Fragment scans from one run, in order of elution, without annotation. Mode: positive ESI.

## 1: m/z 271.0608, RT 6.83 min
top, 50-100%: [271.0601]
mid, 5-20%: [149.0440	167.0163	182.0393]

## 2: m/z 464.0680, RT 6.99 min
top, 50-100%: [302.0149]
mid, 5-20%: [212.9911	213.9977	256.0106]

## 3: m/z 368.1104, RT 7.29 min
top, 50-100%: [145.0282	177.0546]
mid, 5-20%: [117.0331	151.0389	245.0447	308.0690]
low, 0-5%: [89.0382	149.0592	291.0666	351.0874]

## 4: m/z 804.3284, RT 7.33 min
top, 50-100%: [181.0855	209.0804]
high, 20-50%: [149.0592]
mid, 5-20%: [121.0645	177.0544	191.0696	193.0858	224.1126]
low, 0-5%: [85.0279	145.0492	148.9191	182.0954	209.0575	210.0880	270.8806	347.9738	555.2664]

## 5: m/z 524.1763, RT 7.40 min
top, 50-100%: [216.0877	300.1089]
mid, 5-20%: [181.0491	182.0524	230.1035	240.0876	258.0976	268.0836	361.1240	393.1506	408.3475]
low, 0-5%: [89.9030	354.7224	422.0232]

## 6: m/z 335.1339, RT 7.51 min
top, 50-100%: [120.0804]
high, 20-50%: [86.0960	173.5011]
mid, 5-20%: [133.4862	140.6691	173.5196	303.5113]

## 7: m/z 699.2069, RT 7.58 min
top, 50-100%: [121.0279]
high, 20-50%: [269.0808]
mid, 5-20%: [167.0705	287.0919	431.1358]
low, 0-5%: [402.7731	654.9941]

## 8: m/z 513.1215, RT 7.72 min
top, 50-100%: [357.1161]
high, 20-50%: [513.1210]
mid, 5-20%: [139.8597	207.0807	213.0736	227.0511	237.1292	245.9024	297.0932	351.0878	437.1130	441.7099]

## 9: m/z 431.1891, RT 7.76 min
top, 50-100%: [269.0803	431.1886]
mid, 5-20%: [86.0963	207.0644	269.1348]

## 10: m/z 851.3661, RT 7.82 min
top, 50-100%: [203.0524]
high, 20-50%: [393.1880	437.1780]
mid, 5-20%: [173.1324	191.1429]

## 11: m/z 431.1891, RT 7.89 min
top, 50-100%: [269.0807]
high, 20-50%: [431.1889]
low, 0-5%: [262.0421	269.1334]

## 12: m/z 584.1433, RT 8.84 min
top, 50-100%: [254.0480]
mid, 5-20%: [153.0178	177.0542	208.0423	209.0264]
low, 0-5%: [270.0791	333.0431]

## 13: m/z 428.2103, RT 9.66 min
top, 50-100%: [271.1689]
high, 20-50%: [191.1060]
mid, 5-20%: [203.1426	205.1218	219.1374	231.1375	249.1481]
low, 0-5%: [147.0800	163.1111	185.1325	187.1110	229.1591	233.1182]

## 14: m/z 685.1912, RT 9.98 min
top, 50-100%: [523.1376]
mid, 5-20%: [685.1910]
low, 0-5%: [203.0899	297.3411	383.0930	481.2346	523.0468	660.3437]

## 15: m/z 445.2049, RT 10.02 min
top, 50-100%: [445.2043]
mid, 5-20%: [181.2164	283.0959	367.3216	413.7538]

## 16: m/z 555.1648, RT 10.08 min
top, 50-100%: [295.0965	299.0913	555.1643]
high, 20-50%: [268.0726	269.0804	387.0863	388.0940]
mid, 5-20%: [121.0280	267.0641	285.0763	373.0723	389.1028	415.1166	419.1122	493.2414	523.1394]
low, 0-5%: [172.7856	249.1610	282.0907	495.2234	521.2554]

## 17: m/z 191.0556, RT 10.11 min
top, 50-100%: [169.0344	171.0315]
high, 20-50%: [151.0238	153.0208]
mid, 5-20%: [170.0348]
low, 0-5%: [93.0362	93.0539	151.0411]

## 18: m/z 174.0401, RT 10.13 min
top, 50-100%: [169.0347]
high, 20-50%: [151.0240]
low, 0-5%: [86.2791]

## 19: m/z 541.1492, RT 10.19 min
top, 50-100%: [269.0807	295.0965	398.1146]
high, 20-50%: [383.0912]
mid, 5-20%: [255.0652	415.1172	523.1376]
low, 0-5%: [121.0279	281.0800	293.1364	321.0749	405.0964]

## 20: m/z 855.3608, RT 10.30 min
top, 50-100%: [397.1473]
high, 20-50%: [293.1359	353.1567]
mid, 5-20%: [249.1456	311.1459	437.2145	481.2070]
low, 0-5%: [122.0232	212.8969	217.0831	414.3014]

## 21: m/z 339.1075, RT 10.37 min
top, 50-100%: [137.0592]
high, 20-50%: [175.0749	219.0800	251.1065]
mid, 5-20%: [133.0644	147.0800	161.0594	187.0752	191.0851	199.0750	203.0847	231.0798	247.0748	248.0830	259.0750	263.1066	264.0781	276.0780	277.0854	279.1021	291.1013	292.1086]

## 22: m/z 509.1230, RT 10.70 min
top, 50-100%: [509.1225]
mid, 5-20%: [173.4984	173.5177	371.0917]
low, 0-5%: [112.0443	194.7241]

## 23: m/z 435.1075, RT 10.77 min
top, 50-100%: [435.1075]
mid, 5-20%: [241.0490	270.0523	282.0528	403.0806]
low, 0-5%: [137.0229	262.9454	330.6520]

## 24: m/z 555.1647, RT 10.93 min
top, 50-100%: [269.0807	295.0965]
high, 20-50%: [255.0648	383.0916	398.1151]
mid, 5-20%: [121.0280	281.0813	283.0588	299.0552	415.1175	505.0900]
low, 0-5%: [90.8678	299.0907	307.1901	321.0740	335.0569	403.0840	419.1185	435.0996	537.1483]

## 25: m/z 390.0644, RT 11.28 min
top, 50-100%: [153.0181]
mid, 5-20%: [196.0430	348.0534]
low, 0-5%: [90.9467	215.1105	238.0552	264.0305	266.3055	372.0541]

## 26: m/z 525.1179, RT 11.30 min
top, 50-100%: [255.0651	271.0599	399.0867	400.0942	525.1189]
low, 0-5%: [132.0866]

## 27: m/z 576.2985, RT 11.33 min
top, 50-100%: [576.2988]
high, 20-50%: [558.2891]
mid, 5-20%: [136.0321	139.8716	271.0607	272.0641	297.0748	298.0785	306.1218	540.2742	567.2557]

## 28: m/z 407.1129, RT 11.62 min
top, 50-100%: [407.1129]
mid, 5-20%: [255.0643	267.0636	303.0991]
low, 0-5%: [81.0112	274.1111]

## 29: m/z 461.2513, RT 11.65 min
top, 50-100%: [461.2510]
high, 20-50%: [299.0906]
low, 0-5%: [185.8907	232.7762]

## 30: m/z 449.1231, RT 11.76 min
top, 50-100%: [449.1230]
mid, 5-20%: [95.0505	193.0491	255.0639	282.0519	284.0683	417.0956	432.4616]

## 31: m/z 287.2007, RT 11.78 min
top, 50-100%: [190.1590]
mid, 5-20%: [218.1902]
low, 0-5%: [216.1743]

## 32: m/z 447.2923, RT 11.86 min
top, 50-100%: [447.2928]
high, 20-50%: [285.0750]
mid, 5-20%: [138.1102	240.1871	285.0431	424.0169]
low, 0-5%: [212.9519]

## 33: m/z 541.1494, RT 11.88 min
top, 50-100%: [121.0283	255.0654	295.0968]
mid, 5-20%: [269.0810	415.1181]
low, 0-5%: [281.0811	421.1284	523.1390]

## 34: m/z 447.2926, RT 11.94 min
top, 50-100%: [447.2925]
mid, 5-20%: [285.0756]
low, 0-5%: [80.8939	169.0104	177.8295	374.9294]

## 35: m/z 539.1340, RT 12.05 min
top, 50-100%: [255.0650	285.0753	399.0864	400.0942	539.1320]
mid, 5-20%: [267.0620]
low, 0-5%: [90.1116	153.1604	161.1521	189.0568	285.1061]

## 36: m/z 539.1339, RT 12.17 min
top, 50-100%: [269.0806	399.0857	400.0938]
high, 20-50%: [271.0601	539.1318]
low, 0-5%: [198.0205	255.0666	273.8732	285.0748	371.0885	400.0492	403.0783]

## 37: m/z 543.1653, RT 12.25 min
top, 50-100%: [255.0652	281.0809]
high, 20-50%: [417.1330]
mid, 5-20%: [407.1117]
low, 0-5%: [255.0964	269.0804	282.0898]

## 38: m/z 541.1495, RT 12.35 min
top, 50-100%: [121.0279	269.0805	281.0811]
mid, 5-20%: [255.0652	401.1002	421.8964]

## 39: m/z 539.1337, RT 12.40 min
top, 50-100%: [285.0759	399.0866	400.0946]
high, 20-50%: [255.0653	539.1340]
low, 0-5%: [371.0910	387.0875	388.0940]

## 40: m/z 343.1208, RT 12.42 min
top, 50-100%: [199.1490]
mid, 5-20%: [113.0131	143.0858	157.1014	297.1161]

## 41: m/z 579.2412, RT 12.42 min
top, 50-100%: [361.1106]
mid, 5-20%: [101.7686	147.4316	148.5155	162.1315	173.4977	173.5145	175.1476]

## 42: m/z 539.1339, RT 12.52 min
top, 50-100%: [269.0809	399.0865	400.0944]
high, 20-50%: [539.1334]
mid, 5-20%: [269.0480	271.0598	399.0268]
low, 0-5%: [255.0645	285.0752	326.7678	371.0927	400.1534	403.0834	404.0845]

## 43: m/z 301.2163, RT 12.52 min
top, 50-100%: [204.1743]
mid, 5-20%: [232.2066]
low, 0-5%: [158.1721	230.1879]

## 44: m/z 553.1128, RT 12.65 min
top, 50-100%: [535.1379	553.1128]
mid, 5-20%: [267.0643	271.0613	361.0721	455.0774]
low, 0-5%: [113.8889	121.0278	323.9162	486.4760	529.7725]

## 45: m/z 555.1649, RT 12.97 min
top, 50-100%: [269.0807	295.0966]
high, 20-50%: [121.0276]
mid, 5-20%: [415.1181]
low, 0-5%: [299.0917	398.1140	435.1431	537.1569]

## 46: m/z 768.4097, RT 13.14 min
top, 50-100%: [585.3364	603.3470]
high, 20-50%: [482.3087	500.3193	567.3260]
mid, 5-20%: [129.8783	177.0326	231.0434	397.3095	407.2993	464.3000	466.3152	484.3236	530.5441	639.3510	657.3558]
low, 0-5%: [126.8500]

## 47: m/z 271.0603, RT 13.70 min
top, 50-100%: [271.0598]
low, 0-5%: [145.8479	159.1932]

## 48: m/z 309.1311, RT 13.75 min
top, 50-100%: [179.1062	309.1308]
mid, 5-20%: [122.0913	133.1008]

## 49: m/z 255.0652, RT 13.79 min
top, 50-100%: [255.0648]
high, 20-50%: [173.5024]
mid, 5-20%: [173.5213]
low, 0-5%: [81.2389	82.3942	144.0009]

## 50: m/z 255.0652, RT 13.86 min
top, 50-100%: [255.0651]
low, 0-5%: [134.9380	226.8945	227.0707]

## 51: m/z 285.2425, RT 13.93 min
top, 50-100%: [242.0566	270.0522]
mid, 5-20%: [95.0849	212.9880]

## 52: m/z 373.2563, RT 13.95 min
top, 50-100%: [373.2560]
mid, 5-20%: [124.0768	270.2696]
low, 0-5%: [244.8418	307.9115]

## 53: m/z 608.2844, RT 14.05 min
top, 50-100%: [136.0613]
high, 20-50%: [173.5167]
mid, 5-20%: [124.4068	138.6668	151.6284	173.4976	238.7955	348.0697]
low, 0-5%: [94.5309]

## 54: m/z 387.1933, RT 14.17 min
top, 50-100%: [175.0152	331.1315]
high, 20-50%: [275.0685]
mid, 5-20%: [83.0486	227.0467	231.0782]
low, 0-5%: [101.0592	139.1218	210.9236]

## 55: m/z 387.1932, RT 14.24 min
top, 50-100%: [175.0153]
high, 20-50%: [275.0685	331.1314]
mid, 5-20%: [83.0486	227.0469	231.0784]
low, 0-5%: [101.0596	181.0258	193.0263]

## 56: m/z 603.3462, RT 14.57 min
top, 50-100%: [484.3242	585.3362	603.3469]
high, 20-50%: [466.3142]
mid, 5-20%: [137.0330	360.0653	482.3127	516.6126	567.3239]
low, 0-5%: [172.0308]

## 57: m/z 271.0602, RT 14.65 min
top, 50-100%: [271.0598]
low, 0-5%: [192.9790	253.0463]

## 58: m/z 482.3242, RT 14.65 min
top, 50-100%: [184.0729]
mid, 5-20%: [93.6362	99.5893	173.4949	173.5171	239.2087	387.0839]

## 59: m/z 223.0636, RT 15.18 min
top, 50-100%: [173.5066]
high, 20-50%: [209.0111]
mid, 5-20%: [81.0890	104.1895	107.1784	123.3503	138.5644	145.0646	199.5638]

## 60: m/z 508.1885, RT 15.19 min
top, 50-100%: [184.0729]
high, 20-50%: [299.0612]
mid, 5-20%: [223.0627]
low, 0-5%: [225.0435	343.4178]

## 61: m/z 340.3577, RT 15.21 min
top, 50-100%: [340.3575]
mid, 5-20%: [88.0755	126.8393]
low, 0-5%: [104.9828]

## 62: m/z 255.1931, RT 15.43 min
top, 50-100%: [83.0851	93.0696	95.0850	97.1010	107.0853	135.1170]
high, 20-50%: [97.0639	101.9606	121.1011	125.0607]

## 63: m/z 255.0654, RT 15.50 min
top, 50-100%: [255.0649]
high, 20-50%: [173.5005	173.5197]
low, 0-5%: [104.4310	106.3022	171.4894]

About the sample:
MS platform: Orbitrap Fusion
This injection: method: HSS T3 reversed-phase LC, positive ESI, Orbitrap Fusion; run type: pooled QC
Dataset: Sorghum Root Metabolomics
